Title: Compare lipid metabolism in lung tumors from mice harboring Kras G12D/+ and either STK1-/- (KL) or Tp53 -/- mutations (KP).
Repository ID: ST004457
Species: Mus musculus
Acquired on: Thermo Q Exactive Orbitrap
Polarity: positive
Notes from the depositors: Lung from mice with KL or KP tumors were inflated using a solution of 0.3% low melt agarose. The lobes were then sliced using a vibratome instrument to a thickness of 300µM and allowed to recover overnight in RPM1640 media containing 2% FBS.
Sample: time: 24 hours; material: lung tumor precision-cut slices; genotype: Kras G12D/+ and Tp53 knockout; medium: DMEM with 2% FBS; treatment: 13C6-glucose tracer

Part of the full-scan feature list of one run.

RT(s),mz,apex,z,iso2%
620,736.510,6.0e5,1,-
621,800.531,8.8e5,1,-
621,849.505,5.5e6,1,17
621,867.515,2.7e6,1,14
621,855.524,2.7e6,1,12
621,536.466,2.1e6,1,12
621,831.494,2.0e6,1,14
621,873.535,1.4e6,-,-
621,852.514,8.7e5,1,35
622,890.562,3.4e6,1,14
622,889.497,2.6e6,1,16
622,659.505,1.2e6,1,84
622,663.518,9.0e5,1,68
622,837.514,8.7e5,1,11
622,658.501,8.2e5,-,-
622,667.531,4.7e5,1,93
622,653.484,3.6e6,1,38
622,895.517,1.2e6,1,-
622,657.498,1.1e6,-,-
623,772.547,3.5e6,1,7
623,650.474,3.2e6,1,23
623,866.562,8.4e5,1,-
623,831.525,8.4e5,1,42
623,807.496,6.0e5,1,-
623,752.506,4.0e6,-,-
623,825.505,2.1e6,1,17
623,860.543,1.8e6,1,15
623,585.239,1.2e6,1,-
623,865.498,9.5e5,1,-
623,843.517,9.3e5,1,-
623,786.573,9.1e5,1,15
623,590.480,6.7e5,1,-
623,850.541,5.8e5,1,14
624,801.505,4.3e6,1,15
624,836.543,3.5e6,1,14
624,819.516,1.9e6,1,16
624,783.495,1.6e6,1,14
624,842.562,1.5e6,1,10
624,825.536,8.1e5,1,-
624,854.538,7.2e5,-,-
624,789.515,6.1e5,1,13
624,804.515,5.6e5,1,42
624,841.498,2.0e6,1,-
624,807.525,1.7e6,1,12
624,847.517,8.7e5,1,-
624,839.552,4.6e5,1,28
625,547.519,1.3e6,1,9
626,992.738,9.8e5,1,19
626,753.508,1.8e6,1,-
626,776.579,1.0e6,-,-
626,735.496,7.6e5,1,13
626,793.499,7.5e5,1,-
626,771.516,7.4e5,1,12
626,788.543,6.8e5,1,-
627,934.639,1.6e6,1,20
627,540.503,5.0e6,1,6
627,729.543,1.7e6,1,10
627,734.498,9.2e5,-,-
628,632.464,2.9e6,1,15
628,673.527,2.2e6,1,14
628,635.474,2.0e6,1,49
628,621.375,7.8e5,1,-
628,767.482,1.3e6,-,-
628,639.488,5.1e5,1,-
629,573.487,5.5e6,1,9
629,597.487,3.9e6,1,9
629,874.543,2.6e6,1,-
629,745.501,1.5e6,1,10
629,600.497,1.2e6,1,9
629,879.498,8.5e5,1,-
629,877.557,6.4e5,1,-
629,860.525,4.6e5,1,-
629,748.548,4.9e6,1,7
629,762.527,3.0e6,1,10
629,857.517,1.7e6,1,-
629,649.407,5.4e5,1,-
630,576.497,1.5e6,1,8
630,851.521,7.5e5,1,22
630,768.547,6.3e5,1,-
630,768.486,6.2e5,1,-
631,891.514,4.9e5,1,-
631,910.543,4.6e5,1,-
631,927.569,9.2e5,1,-
631,650.513,7.4e5,1,13
631,924.559,5.8e5,1,20
633,903.568,1.7e6,1,14
633,859.532,9.1e5,-,-
633,678.507,6.7e5,-,-
633,779.589,4.7e5,1,-
633,879.569,1.3e6,1,11
633,876.559,1.2e6,-,-
633,862.541,9.8e5,1,11
633,886.541,9.7e5,1,-
634,526.481,5.3e6,1,19
634,536.515,1.7e6,1,-
634,695.485,1.6e6,1,8
634,534.508,1.6e6,1,-
634,717.467,1.3e6,1,10
634,718.531,1.2e6,1,22
634,532.501,1.1e6,-,-
